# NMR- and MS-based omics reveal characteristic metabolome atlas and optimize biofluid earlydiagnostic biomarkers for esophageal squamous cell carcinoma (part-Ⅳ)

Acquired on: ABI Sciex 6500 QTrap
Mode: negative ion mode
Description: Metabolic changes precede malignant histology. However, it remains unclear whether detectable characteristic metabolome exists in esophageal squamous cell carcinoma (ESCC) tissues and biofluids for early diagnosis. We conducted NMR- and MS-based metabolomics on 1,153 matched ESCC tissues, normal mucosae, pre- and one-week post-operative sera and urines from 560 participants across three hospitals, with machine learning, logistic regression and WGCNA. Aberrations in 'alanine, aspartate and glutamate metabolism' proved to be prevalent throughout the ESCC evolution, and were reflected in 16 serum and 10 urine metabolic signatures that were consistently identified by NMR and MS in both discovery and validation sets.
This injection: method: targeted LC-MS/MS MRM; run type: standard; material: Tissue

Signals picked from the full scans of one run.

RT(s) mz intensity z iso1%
5 259.210 2.9e4 - -
59 375.300 5.2e4 - -
87 375.300 7.5e4 - -
101 101.300 9.0e2 - -
175 101.300 1.2e3 - -
182 91.050 3.2e3 - -
192 91.050 4.5e3 - -
201 91.050 4.8e3 - -
202 107.050 1.5e6 - -
208 91.050 4.5e3 - -
231 91.050 3.8e3 - -
252 107.050 1.0e4 - -
253 91.050 1.3e5 - -
254 167.034 6.9e4 - -
286 71.030 6.0e3 - -
290 91.050 3.2e3 - -
299 107.050 8.2e3 - -
319 71.030 2.8e5 - -
346 88.970 2.5e2 - -
350 88.971 3.4e2 - -
368 121.060 4.3e4 - -
370 98.020 4.6e4 - -
376 67.020 4.9e3 - -
381 88.970 9.1e1 - -
393 71.030 4.7e3 - -
393 88.970 6.8e1 - -
411 121.060 9.3e3 - -
412 67.020 1.3e4 - -
430 88.970 4.0e2 - -
459 67.020 4.4e3 - -
464 88.960 1.7e2 - -
473 88.962 1.4e2 - -
485 88.970 4.0e2 - -
503 88.961 1.3e3 - -
504 88.962 9.2e2 - -
506 88.960 1.1e3 - -
509 88.961 8.2e2 - -
518 167.033 4.5e4 - -
526 88.970 2.8e2 - -
528 88.961 1.1e3 - -
529 88.960 1.1e3 - -
530 88.961 9.7e2 - -
530 88.961 8.6e2 - -
542 88.961 1.1e3 - -
543 88.960 1.8e3 - -
543 88.961 1.4e3 - -
544 88.961 9.8e2 - -
545 88.960 1.4e3 - -
547 88.962 1.3e3 - -
548 88.960 1.8e3 - -
569 88.962 1.6e3 - -
570 88.960 1.6e3 - -
570 88.961 1.6e3 - -
572 88.960 1.7e3 - -
572 88.960 1.6e3 - -
572 88.960 1.4e3 - -
574 88.961 1.7e3 - -
574 88.961 1.1e3 - -
608 88.960 2.6e3 - -
613 88.960 2.2e3 - -
615 88.960 2.1e3 - -
615 88.961 2.1e3 - -
615 88.960 2.5e3 - -
620 88.961 2.0e3 - -
653 71.040 2.2e2 - -
655 88.960 1.5e2 - -
660 88.960 1.5e2 - -
676 71.040 5.1e2 - -
681 71.040 2.4e2 - -
697 221.081 6.1e1 - -
707 221.081 1.0e2 - -
709 71.040 5.8e3 - -
709 160.980 3.9e3 - -
710 179.080 1.8e4 - -
710 160.981 4.1e3 - -
732 179.081 5.0e2 - -
734 160.980 3.5e2 - -
736 160.981 3.3e2 - -
739 221.081 1.6e2 - -
745 179.080 5.3e2 - -
746 160.980 4.5e2 - -
747 179.081 7.2e2 - -
754 71.040 7.1e2 - -
756 221.080 1.6e2 - -
758 160.980 7.6e2 - -
763 221.080 1.6e2 - -
774 179.080 1.9e4 - -
774 160.981 5.6e3 - -
774 160.980 5.0e3 - -
789 221.080 1.1e3 - -
797 221.080 1.3e3 - -
802 160.981 5.5e2 - -
817 160.980 5.1e2 - -
827 71.040 1.9e3 - -
827 221.120 7.7e1 - -
846 160.990 5.3e2 - -
855 221.120 6.2e3 - -
857 71.040 1.6e3 - -
874 102.050 2.4e5 - -
930 243.027 2.9e4 - -
943 341.080 1.9e3 - -
955 85.060 5.5e2 - -
981 85.060 9.2e2 - -
1029 85.060 1.1e3 - -
1037 158.800 1.2e4 - -
1041 85.060 1.3e3 - -
1063 158.800 2.0e3 - -
